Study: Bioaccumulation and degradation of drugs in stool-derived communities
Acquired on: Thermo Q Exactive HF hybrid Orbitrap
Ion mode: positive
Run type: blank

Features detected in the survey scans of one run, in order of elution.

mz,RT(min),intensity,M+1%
154.0862,3.22,3.2e4,-
77.0395,3.23,2.6e5,-
183.9890,3.23,2.1e5,-
220.9344,3.23,7.9e4,-
148.0969,3.23,6.0e4,-
204.1235,3.23,4.8e4,-
196.1850,3.23,4.7e4,-
132.1107,3.23,4.6e4,-
228.1230,3.23,3.6e4,-
141.0659,3.23,3.6e4,-
206.0669,3.23,3.1e4,-
203.2231,3.24,5.3e5,-
339.9040,3.24,8.5e4,-
433.3312,3.24,4.5e4,-
154.9669,3.24,3.0e4,-
132.1077,3.25,9.5e4,-
417.8467,3.25,6.0e4,-
131.0898,3.25,4.5e4,-
276.9864,3.25,3.7e4,-
129.9791,3.25,3.2e4,-
167.0128,3.25,9.6e5,7
312.9430,3.25,1.3e5,-
289.9270,3.25,1.0e5,-
339.0686,3.25,8.2e4,-
97.0651,3.25,5.6e4,-
111.0807,3.25,4.6e4,-
271.9165,3.26,2.6e5,-
185.0234,3.26,1.7e5,-
298.8774,3.26,1.1e5,-
255.9442,3.26,6.5e4,-
214.0622,3.26,5.1e4,-
177.9577,3.26,4.7e4,-
178.0355,3.26,4.6e4,-
181.1223,3.26,4.2e4,-
230.8900,3.27,5.0e4,-
272.0078,3.27,4.9e4,-
143.1067,3.27,4.3e4,-
151.0616,3.27,3.6e4,-
75.0558,3.27,3.3e4,-
118.0810,3.27,5.8e4,-
204.2265,3.27,5.7e4,-
293.1957,3.27,5.2e4,-
233.1224,3.27,3.6e4,-
190.1225,3.27,3.2e4,-
143.9969,3.28,3.3e5,-
132.0964,3.28,9.4e4,-
366.8648,3.28,6.8e4,-
99.0444,3.28,4.6e4,-
327.0781,3.28,4.4e4,-
191.1278,3.28,4.0e4,-
162.0074,3.28,3.6e4,-
214.0992,3.29,4.2e5,-
132.1055,3.29,2.2e5,-
123.0918,3.29,7.4e4,-
193.9737,3.29,7.1e4,-
197.1674,3.29,6.8e4,-
196.1857,3.29,6.0e4,-
215.1177,3.29,5.9e4,-
363.1720,3.29,5.6e4,-
120.0907,3.29,5.1e4,-
155.1067,3.29,4.8e4,-
328.0115,3.29,4.6e4,-
153.0658,3.29,4.1e4,-
185.1286,3.29,3.9e4,-
194.0811,3.29,3.7e4,-
252.1808,3.29,3.8e4,-
74.0605,3.30,5.5e5,-
97.9916,3.30,5.0e4,-
169.0861,3.30,4.2e4,-
218.9842,3.31,8.1e4,-
142.9612,3.31,5.8e4,-
291.9067,3.31,4.8e4,-
171.9930,3.31,4.3e4,-
288.9211,3.31,4.0e4,-
128.9509,3.31,9.8e4,-
138.0550,3.31,5.7e4,-
104.0531,3.31,5.6e4,-
126.0744,3.31,4.2e4,-
214.1453,3.32,2.4e5,-
149.9529,3.32,7.7e4,-
154.0863,3.32,5.8e4,-
196.1559,3.32,5.0e4,-
182.9898,3.32,3.9e4,-
209.0922,3.32,3.7e4,-
208.0393,3.32,3.3e4,-
139.9633,3.33,1.2e5,-
214.9696,3.33,1.0e5,-
152.9472,3.33,9.9e4,-
213.2149,3.33,9.2e4,-
213.1600,3.33,5.7e4,-
195.1129,3.33,5.0e4,-
140.0819,3.33,3.6e4,-
90.5262,3.33,3.5e4,-
95.0495,3.33,8.1e5,-
84.9601,3.33,3.4e5,-
236.0720,3.33,1.3e5,-
131.9744,3.33,7.2e4,-
214.1159,3.33,6.9e4,-
63.9983,3.33,6.1e4,-
213.0774,3.33,5.1e4,-
163.1709,3.33,4.6e4,-
163.0948,3.33,4.4e4,-
160.0970,3.33,4.2e4,-
214.1017,3.34,4.4e5,-
77.0395,3.34,3.0e5,-
284.4845,3.34,1.1e5,-
142.9965,3.34,8.0e4,-
139.0867,3.34,8.0e4,-
183.1129,3.34,6.3e4,-
236.1127,3.34,5.6e4,-
105.0450,3.34,5.3e4,-
209.1537,3.34,5.2e4,-
187.1329,3.34,4.2e4,-
426.2226,3.35,2.1e5,62
132.0753,3.35,6.6e4,-
120.0907,3.35,5.3e4,-
197.1672,3.35,4.9e4,-
248.9008,3.35,4.2e4,-
212.1483,3.35,3.8e4,-
227.1387,3.35,3.6e4,-
214.1487,3.36,2.4e5,-
109.0763,3.36,1.7e5,-
536.1653,3.36,6.7e4,-
388.3420,3.36,5.0e4,-
99.5315,3.36,3.3e4,-
198.2359,3.36,3.3e4,-
206.0669,3.36,2.9e4,-
144.0656,3.36,4.5e5,-
190.9793,3.36,1.1e5,-
221.1534,3.36,6.3e4,-
119.0856,3.36,6.0e4,-
113.0600,3.36,5.8e4,-
330.0085,3.36,5.1e4,-
229.1546,3.36,4.9e4,-
151.9498,3.36,4.2e4,-
214.0703,3.37,1.7e5,-
135.0805,3.37,6.1e4,-
199.9879,3.37,5.9e4,-
232.1136,3.37,5.0e4,-
137.1074,3.37,4.9e4,-
291.9068,3.37,4.9e4,-
191.1277,3.37,4.7e4,-
86.0604,3.38,9.2e5,-
233.1121,3.38,2.5e5,-
95.0607,3.38,9.6e4,-
124.0970,3.38,6.8e4,-
323.8877,3.38,5.3e4,-
214.9751,3.38,4.6e4,-
249.1848,3.38,4.4e4,-
129.9798,3.38,4.0e4,-
356.2791,3.38,3.7e4,-
127.0754,3.38,3.6e4,-
141.1387,3.38,3.5e4,-
214.0326,3.38,3.1e5,-
214.1053,3.38,2.1e5,-
91.0545,3.38,1.5e5,-
304.2482,3.38,6.4e4,-
152.1281,3.38,5.8e4,-
165.1022,3.38,5.1e4,-
194.9751,3.38,5.0e4,-
151.1117,3.38,4.0e4,-
103.0586,3.38,4.0e4,-
196.1795,3.39,1.2e5,-
142.0041,3.39,9.8e4,-
259.1476,3.39,5.9e4,-
145.0497,3.39,5.4e4,-
111.0807,3.39,4.7e4,-
301.1411,3.39,4.6e4,-
462.1464,3.39,4.5e4,-
145.1224,3.39,4.3e4,-
165.1129,3.39,4.0e4,-
380.8872,3.39,3.6e4,-
183.1016,3.39,3.5e4,-
61.0402,3.40,9.1e5,-
214.1091,3.40,1.6e5,-
192.9763,3.40,7.4e4,-
181.0972,3.40,6.9e4,-
433.3308,3.40,6.1e4,-
140.1071,3.40,5.0e4,-
184.0030,3.40,5.0e4,-
253.1798,3.40,5.0e4,-
107.0606,3.40,3.7e4,-
310.2220,3.40,3.5e4,-
120.0657,3.40,4.5e5,-
76.0398,3.40,2.5e5,-
158.9613,3.40,1.3e5,-
132.0737,3.40,8.1e4,-
87.0638,3.40,6.1e4,-
95.0859,3.40,5.5e4,-
252.0453,3.40,4.9e4,-
336.9230,3.40,4.8e4,-
213.1235,3.40,4.7e4,-
314.9410,3.41,1.7e5,-
188.1282,3.41,7.2e4,-
170.0273,3.41,6.1e4,-
153.0911,3.41,5.4e4,-
171.0763,3.41,5.1e4,-
149.1172,3.41,4.1e4,-
132.1073,3.42,1.2e5,-
186.9563,3.42,7.3e4,-
